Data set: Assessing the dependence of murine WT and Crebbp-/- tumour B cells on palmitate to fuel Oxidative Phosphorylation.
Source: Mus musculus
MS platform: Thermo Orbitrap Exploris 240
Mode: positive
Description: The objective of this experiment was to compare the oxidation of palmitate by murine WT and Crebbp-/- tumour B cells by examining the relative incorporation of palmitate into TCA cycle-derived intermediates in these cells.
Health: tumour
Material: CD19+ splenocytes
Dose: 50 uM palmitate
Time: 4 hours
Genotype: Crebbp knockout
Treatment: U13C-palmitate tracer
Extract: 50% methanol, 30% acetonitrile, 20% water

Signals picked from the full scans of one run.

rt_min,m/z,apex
2.46,791.542,5.1e4
2.47,612.181,9.9e4
2.47,492.187,7.2e4
2.47,452.395,6.5e4
2.47,229.143,6.1e4
2.47,298.164,5.4e4
2.47,361.176,5.1e4
2.49,300.290,5.7e5
2.49,74.060,4.7e5
2.49,86.084,1.5e5
2.49,115.087,1.5e5
2.49,343.154,1.4e5
2.49,251.103,1.3e5
2.49,316.343,1.3e5
2.49,128.082,1.3e5
2.49,265.118,1.2e5
2.49,142.098,1.2e5
2.49,360.181,1.1e5
2.49,84.056,1.1e5
2.49,312.326,1.1e5
2.49,181.108,7.4e4
2.49,153.113,7.4e4
2.49,178.109,7.1e4
2.49,138.103,6.6e4
2.49,230.118,6.2e4
2.49,257.165,6.0e4
2.50,101.071,8.5e5
2.50,110.071,4.1e5
2.50,122.071,3.4e5
2.50,76.039,2.4e5
2.50,99.055,2.3e5
2.50,125.082,2.3e5
2.50,83.060,2.1e5
2.50,97.076,2.0e5
2.50,126.103,1.4e5
2.50,140.082,1.4e5
2.50,144.982,1.3e5
2.50,137.082,1.2e5
2.50,125.090,7.9e4
2.50,117.066,7.8e4
2.50,161.103,7.3e4
2.50,406.222,6.9e4
2.50,139.098,5.9e4
2.50,214.180,5.4e4
2.52,195.123,3.3e5
2.52,815.692,2.4e5
2.52,684.203,2.0e5
2.52,366.211,1.3e5
2.52,215.128,1.1e5
2.52,163.098,1.0e5
2.52,482.405,9.1e4
2.52,161.111,8.7e4
2.52,136.087,8.6e4
2.52,115.050,8.2e4
2.52,258.153,7.6e4
2.52,405.223,6.4e4
2.54,228.196,5.4e5
2.54,249.206,5.3e5
2.54,785.654,1.5e5
2.54,170.096,1.3e5
2.54,239.149,1.3e5
2.54,734.679,1.3e5
2.54,314.179,1.3e5
2.54,181.026,1.2e5
2.54,161.112,1.1e5
2.54,181.134,1.1e5
2.54,226.159,1.1e5
2.54,758.222,9.5e4
2.54,298.274,8.8e4
2.54,408.368,7.7e4
2.54,725.557,7.7e4
2.54,251.185,7.4e4
2.54,238.092,7.1e4
2.54,731.607,7.0e4
2.54,570.458,6.7e4
2.54,197.154,6.4e4
2.55,178.159,4.7e5
2.55,130.086,4.1e5
2.55,812.674,3.5e5
2.55,719.629,3.5e5
2.55,86.097,3.3e5
2.55,174.128,2.2e5
2.55,109.084,1.6e5
2.55,165.102,1.5e5
2.55,227.164,1.4e5
2.55,421.234,9.5e4
2.55,209.154,9.0e4
2.55,526.432,7.3e4
2.55,286.238,6.7e4
2.55,256.175,5.8e4
2.55,253.180,5.6e4
2.55,147.096,5.5e4
2.55,195.149,5.4e4
2.57,735.683,4.9e5
2.57,388.197,2.1e5
2.57,101.035,1.8e5
2.57,350.327,1.4e5
2.57,78.175,1.3e5
2.57,701.560,1.3e5
2.57,255.196,1.2e5
2.57,162.105,1.2e5
2.57,90.055,1.1e5
2.57,111.092,9.2e4
2.57,82.053,8.8e4
2.57,380.337,8.6e4
2.57,133.079,7.7e4
2.57,99.092,6.9e4
2.57,149.060,6.8e4
2.57,90.410,6.1e4
2.57,149.082,5.9e4
2.57,100.087,5.7e4
2.57,388.254,5.6e4
2.57,285.181,5.4e4
2.58,814.688,8.4e5
2.58,123.092,6.2e5
2.58,536.166,6.0e5
2.58,193.134,3.3e5
2.58,336.181,2.4e5
2.58,332.186,2.1e5
2.58,111.055,1.7e5
2.58,611.185,1.7e5
2.58,146.084,1.4e5
2.58,151.087,1.4e5
2.58,172.133,1.2e5
2.58,232.112,1.0e5
2.58,675.544,8.8e4
2.58,212.143,8.5e4
2.58,198.128,8.1e4
2.58,223.169,7.7e4
2.58,300.202,6.7e4
2.58,267.195,6.0e4
2.60,313.176,8.2e5
2.60,735.460,3.7e5
2.60,297.160,2.0e5
2.60,426.358,1.9e5
2.60,254.150,1.7e5
2.60,394.353,1.6e5
2.60,162.128,1.6e5
2.60,370.186,1.3e5
2.60,331.202,1.2e5
2.60,428.373,1.1e5
2.60,213.149,1.1e5
2.60,526.293,1.1e5
2.60,152.107,1.0e5
2.60,189.139,9.7e4
2.60,266.233,9.4e4
2.60,258.206,8.2e4
2.60,289.139,7.4e4
2.60,267.174,6.8e4
2.61,262.144,1.0e6
2.61,512.394,1.0e6
2.61,244.191,9.7e5
2.61,454.293,9.0e5
2.61,226.180,8.7e5
2.61,416.396,8.4e5
2.61,343.296,7.8e5
2.61,372.311,7.3e5
2.61,318.359,6.2e5
2.61,707.428,6.0e5
2.61,168.123,5.5e5
2.61,466.329,5.2e5
2.61,438.298,5.2e5
2.61,518.322,5.0e5
2.61,508.376,4.9e5
2.61,480.345,4.1e5
2.61,398.327,4.0e5
2.61,214.253,3.8e5
2.61,546.354,3.8e5
2.61,221.170,3.6e5
2.61,544.340,3.4e5
2.61,520.340,3.0e5
2.61,240.171,2.8e5
2.61,201.112,2.7e5
2.61,110.060,2.5e5
2.61,392.192,2.4e5
2.61,212.164,2.4e5
2.61,251.139,2.3e5
2.61,256.166,2.3e5
2.61,538.387,2.2e5
2.61,242.284,2.0e5
2.61,399.213,2.0e5
2.61,288.144,1.9e5
2.61,284.295,1.7e5
2.61,272.113,1.6e5
2.61,318.170,1.4e5
2.61,213.112,1.2e5
2.61,209.128,1.1e5
2.61,223.144,1.1e5
2.61,278.139,9.6e4
2.61,550.388,9.2e4
2.61,424.363,8.8e4
2.61,299.160,8.3e4
2.61,211.133,7.9e4
2.61,294.134,7.8e4
2.61,283.165,6.5e4
2.61,304.175,6.5e4
2.63,394.190,8.8e5
2.63,170.092,8.7e5
2.63,380.174,8.6e5
2.63,119.090,6.8e5
